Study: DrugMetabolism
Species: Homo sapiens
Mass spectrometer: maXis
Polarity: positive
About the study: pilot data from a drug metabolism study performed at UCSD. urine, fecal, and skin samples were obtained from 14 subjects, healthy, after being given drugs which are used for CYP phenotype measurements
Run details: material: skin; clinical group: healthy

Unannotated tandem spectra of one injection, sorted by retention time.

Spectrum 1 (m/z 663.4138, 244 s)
strong (>30%): 369.1962 663.4123 335.2179
medium (5-30%): 387.2067 351.1845 370.1992 349.2045 371.2077 247.0826 333.1730 337.1029 336.2197 229.0737 353.1939

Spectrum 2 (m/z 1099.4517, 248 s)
strong (>30%): 1099.4535
medium (5-30%): 1039.4421 599.2592 859.3489
weak (<5%): 887.7922 979.4341 799.3287 886.7311 561.3322 1041.4423 358.2259 709.0385 233.1326 719.3789

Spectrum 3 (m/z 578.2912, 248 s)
strong (>30%): 311.1256 337.1058 261.1089
medium (5-30%): 365.1317 312.1295 338.1055 313.1212 377.2232 456.2278 310.8307 366.1380 538.2535 222.1351 400.1605

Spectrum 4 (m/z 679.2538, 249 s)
strong (>30%): 365.1363 337.1038
medium (5-30%): 366.1385 635.1992 338.1070 367.2039 636.2026 363.1282 363.1781 343.0322
weak (<5%): 283.0299 677.4337 366.2299 555.2375

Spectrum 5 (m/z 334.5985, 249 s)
strong (>30%): 149.0578 150.0611
medium (5-30%): 105.0302 267.0546 197.0116 215.0226 273.0795
weak (<5%): 151.0645 179.0016 285.0655 160.9893 249.0362

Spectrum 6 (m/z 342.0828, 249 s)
strong (>30%): 149.0571 283.0257 105.0301
medium (5-30%): 265.0171 342.0819 239.0002 163.0744 284.0309 150.0612 106.0331 340.1119 285.0297 212.9857 281.0292

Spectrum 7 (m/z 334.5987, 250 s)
strong (>30%): 149.0580
medium (5-30%): 150.0618 105.0297 179.0014 215.0215 285.0623
weak (<5%): 267.0520 273.0775 197.0112 151.0614 160.9884 249.0427

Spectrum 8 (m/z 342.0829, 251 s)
strong (>30%): 149.0579 283.0267 105.0304
medium (5-30%): 265.0148 163.0748 342.0807 238.9999 284.0309 281.0308 150.0625 340.1147 285.0293 220.9914 267.0119

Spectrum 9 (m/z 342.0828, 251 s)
strong (>30%): 149.0577 105.0302 283.0257
medium (5-30%): 163.0721 342.0787 265.0164 238.9984 340.1150 281.0346 150.0615 267.0159 284.0286 212.9871 220.9891

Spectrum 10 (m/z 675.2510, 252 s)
strong (>30%): 675.2513
medium (5-30%): 553.2472 365.1369 337.1075 554.2470 493.0853
weak (<5%): 475.0780 366.1370 555.2472 371.0803 397.1599 275.1495 226.1361 379.1429

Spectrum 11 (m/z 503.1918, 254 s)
strong (>30%): 149.0582
medium (5-30%): 193.0848 150.0595 337.1275 293.1053 348.1119
weak (<5%): 105.0304 163.0743 501.3221 294.1034

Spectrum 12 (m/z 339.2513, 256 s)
strong (>30%): 337.1052
medium (5-30%): 339.2509

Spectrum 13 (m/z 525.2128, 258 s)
strong (>30%): 525.2095
medium (5-30%): 523.1859 305.0958 403.1745 261.1104
weak (<5%): 157.0833 175.1163 195.1248 523.3257 286.1592 95.0781 409.1335 123.0795 358.6731

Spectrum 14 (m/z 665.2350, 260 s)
strong (>30%): 351.1210 337.1054
medium (5-30%): 352.1244 338.1097
weak (<5%): 353.1239 335.2278 339.1103

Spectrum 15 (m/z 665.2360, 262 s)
strong (>30%): 351.1216 337.1051
medium (5-30%): 352.1251 338.1074 353.1288
weak (<5%): 663.4206 333.2026

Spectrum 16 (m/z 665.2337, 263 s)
strong (>30%): 337.1068 351.1209 663.4288
medium (5-30%): 352.1229 338.1053 355.1522 663.2478 662.4005 89.0565 335.2203 665.2382 663.3752
weak (<5%): 149.0558 99.0425

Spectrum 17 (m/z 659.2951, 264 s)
strong (>30%): 345.1815 337.1045
medium (5-30%): 346.1817 657.3530 365.1394 289.1235
weak (<5%): 338.1115 347.1856 657.3976 166.0882 249.2267 293.2060 638.1898 441.1933

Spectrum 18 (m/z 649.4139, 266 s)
strong (>30%): 337.1051 649.4135
medium (5-30%): 338.1086 351.1630 333.1502
weak (<5%): 352.1665 334.1562 333.2004 335.1501 611.3678

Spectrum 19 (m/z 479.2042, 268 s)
strong (>30%): 479.2072
medium (5-30%): 362.1263 477.3021 257.1567
weak (<5%): 340.2531 341.6723 269.2223 93.0598 221.1361 384.2701 443.2841 460.9117 227.1694 361.2085

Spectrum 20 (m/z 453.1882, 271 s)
strong (>30%): 453.1897
medium (5-30%): 451.3082 451.2618
weak (<5%): 285.0905 450.3166 250.1544 348.1889 273.1707 145.1187 243.1001 303.0793 451.1958 125.0931 121.1111

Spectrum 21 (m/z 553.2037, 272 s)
strong (>30%): 553.2048
medium (5-30%): 551.3182 551.6592
weak (<5%): 333.0930 388.3079 149.0594 431.1673 551.5690 549.9916 177.1095 133.0833 550.0616 550.3214 89.0537

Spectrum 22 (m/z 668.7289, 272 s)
strong (>30%): 668.7258 667.0721
medium (5-30%): 133.0844 666.7208 89.0537 365.1372 291.2421 451.2323 210.1144 166.0857 177.1100 221.1389 87.0413 287.1648

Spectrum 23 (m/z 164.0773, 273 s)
strong (>30%): 105.0303 164.0770
medium (5-30%): 106.0335

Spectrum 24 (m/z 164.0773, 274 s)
strong (>30%): 105.0301 164.0775
medium (5-30%): 106.0332

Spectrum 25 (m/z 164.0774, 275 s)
strong (>30%): 105.0304 164.0774
medium (5-30%): 106.0333

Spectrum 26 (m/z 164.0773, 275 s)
strong (>30%): 105.0303 164.0774
medium (5-30%): 106.0334

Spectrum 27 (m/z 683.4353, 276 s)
strong (>30%): 680.9247 133.0832 177.1108 681.4284 291.2308 89.0565 365.1369 221.1391 366.1419 199.1253 681.9333 680.3970 265.1631 155.0978

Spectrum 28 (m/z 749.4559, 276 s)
strong (>30%): 749.4464
medium (5-30%): 746.9678 747.4659 133.0845 177.1107 746.4401 89.0560
weak (<5%): 221.1376 291.2343 243.1497 247.2076 335.2592 144.0745 166.0888

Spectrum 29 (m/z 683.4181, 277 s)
strong (>30%): 683.4083
medium (5-30%): 680.9282 681.4314 133.0834 177.1115 221.1384
weak (<5%): 89.0558 680.4014 291.2333 243.1521 199.1255 365.1352 265.1651 366.1401

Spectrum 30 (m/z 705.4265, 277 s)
strong (>30%): 365.1366 705.4215
medium (5-30%): 366.1396 702.9414
weak (<5%): 703.4448 133.0839 177.1111

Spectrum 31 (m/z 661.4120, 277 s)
strong (>30%): 365.1354 133.0839 659.4169 658.9153 177.1116 89.0558 291.2324 658.3828 199.1256
medium (5-30%): 221.1379 243.1501 247.2047 155.0977 265.1669

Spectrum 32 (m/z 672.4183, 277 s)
strong (>30%): 133.0832 89.0558 177.1116 669.3817 188.1011 291.2328 166.0890 333.2182 672.4223 247.2057 210.1171 669.8792 254.1412 451.2316

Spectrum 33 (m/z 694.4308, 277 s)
strong (>30%): 133.0837 691.3989 177.1098 254.1431 291.2323 89.0560 166.0897 692.3907
medium (5-30%): 691.8992 210.1168 311.2046 232.1298 188.1039 247.2058

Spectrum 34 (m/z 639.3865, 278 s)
strong (>30%): 639.3826
medium (5-30%): 636.9006 133.0833 637.4044 177.1116
weak (<5%): 89.0559 636.3756 291.2318 221.1378 628.3922 247.2071 165.0906 188.1019 121.0621

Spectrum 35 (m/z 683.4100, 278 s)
strong (>30%): 683.4083
medium (5-30%): 680.9301 681.4312 133.0838 177.1110 366.1387
weak (<5%): 365.1363 221.1378 89.0552 291.2341 680.4005 165.0922 155.0968 265.1625

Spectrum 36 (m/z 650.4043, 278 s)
strong (>30%): 133.0829 647.3696 337.1064 89.0553 291.2336 647.8708 232.1293 210.1158 177.1107 407.2047 188.1028 648.4097 648.3759 247.2064

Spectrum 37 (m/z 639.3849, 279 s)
strong (>30%): 639.3826
medium (5-30%): 636.9015 637.4066 177.1113
weak (<5%): 133.0832 636.3692 89.0555 221.1385 291.2312 243.1529 165.0874 628.3910 247.2042 451.2245

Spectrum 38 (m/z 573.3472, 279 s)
strong (>30%): 573.3430
medium (5-30%): 89.0554
weak (<5%): 133.0827 570.8547 177.1116 570.3378 155.0964 221.1366 291.2329 571.3613 165.0887 85.0974 199.1266 247.2062

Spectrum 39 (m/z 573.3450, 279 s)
strong (>30%): 573.3432
medium (5-30%): 133.0837 177.1116 89.0557 571.3625
weak (<5%): 570.8649 570.3344 221.1371 562.3546 291.2302 165.0885 155.0973 243.1521 199.1255

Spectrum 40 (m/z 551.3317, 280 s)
strong (>30%): 551.3297
medium (5-30%): 133.0824
weak (<5%): 177.1103 89.0559 221.1378 548.8409 548.3245 291.2343 85.0979 199.1249 165.0896 155.0975 121.0617 243.1522

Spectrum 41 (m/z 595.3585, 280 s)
strong (>30%): 595.3568
medium (5-30%): 133.0832 592.8816 177.1118
weak (<5%): 89.0553 593.3793 592.3486 165.0889 291.2321 584.3634 85.0976 199.1275 221.1378 247.2053

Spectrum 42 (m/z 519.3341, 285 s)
strong (>30%): 517.3721 519.3323
weak (<5%): 133.0838

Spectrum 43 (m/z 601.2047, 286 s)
strong (>30%): 601.2042
medium (5-30%): 381.0951
weak (<5%): 479.1643 233.0768 480.1709 583.4446 133.0820 598.4013 382.1005 89.0556 365.1374 599.3456 177.1086 243.1509

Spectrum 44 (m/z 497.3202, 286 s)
strong (>30%): 497.3196
medium (5-30%): 133.0837 89.0560
weak (<5%): 177.1114 85.0976 494.3098 495.3839 221.1371 494.8091 486.3289 495.3166 155.0987 327.2006 111.1167

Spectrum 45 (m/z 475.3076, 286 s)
strong (>30%): 473.3445 475.3065
weak (<5%): 133.0843 89.0552

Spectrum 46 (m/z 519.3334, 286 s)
strong (>30%): 517.3715 519.3325

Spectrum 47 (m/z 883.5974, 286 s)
strong (>30%): 883.5962
weak (<5%): 879.6439 133.0822 880.6418 881.5646 221.1395 881.6853

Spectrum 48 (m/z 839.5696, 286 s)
strong (>30%): 839.5698
weak (<5%): 835.6158 836.6157 837.5512 836.4268

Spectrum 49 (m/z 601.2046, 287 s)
strong (>30%): 601.2043
medium (5-30%): 381.0971
weak (<5%): 233.0780 479.1705 382.0948 480.1712 234.0821 133.0827 598.3995 365.1331 584.4487 89.0546 177.1118 117.0885

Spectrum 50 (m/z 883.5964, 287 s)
strong (>30%): 883.5948
weak (<5%): 879.6479 881.5894 880.6413

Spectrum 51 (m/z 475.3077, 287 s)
strong (>30%): 473.3457 475.3074
weak (<5%): 472.8020 133.0833 89.0565 177.1111 472.2994

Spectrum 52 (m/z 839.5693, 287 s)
strong (>30%): 839.5701
weak (<5%): 835.6177 836.6265 837.5552 837.5161

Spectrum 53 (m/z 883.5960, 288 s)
strong (>30%): 883.5953
weak (<5%): 879.6479 880.6445 881.5120

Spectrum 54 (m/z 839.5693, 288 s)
strong (>30%): 839.5698
weak (<5%): 835.6171 836.6179

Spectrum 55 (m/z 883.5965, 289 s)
strong (>30%): 883.5959
weak (<5%): 879.6418 880.6533 881.5873

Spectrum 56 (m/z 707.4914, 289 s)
strong (>30%): 707.4909
weak (<5%): 365.1374

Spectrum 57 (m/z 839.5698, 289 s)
strong (>30%): 839.5681
weak (<5%): 835.6141 836.6203 837.5520

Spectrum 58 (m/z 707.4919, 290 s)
strong (>30%): 707.4916
weak (<5%): 704.5428

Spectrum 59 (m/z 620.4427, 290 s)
strong (>30%): 620.4432
weak (<5%): 540.0050

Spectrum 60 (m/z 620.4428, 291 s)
strong (>30%): 620.4427
weak (<5%): 540.0056
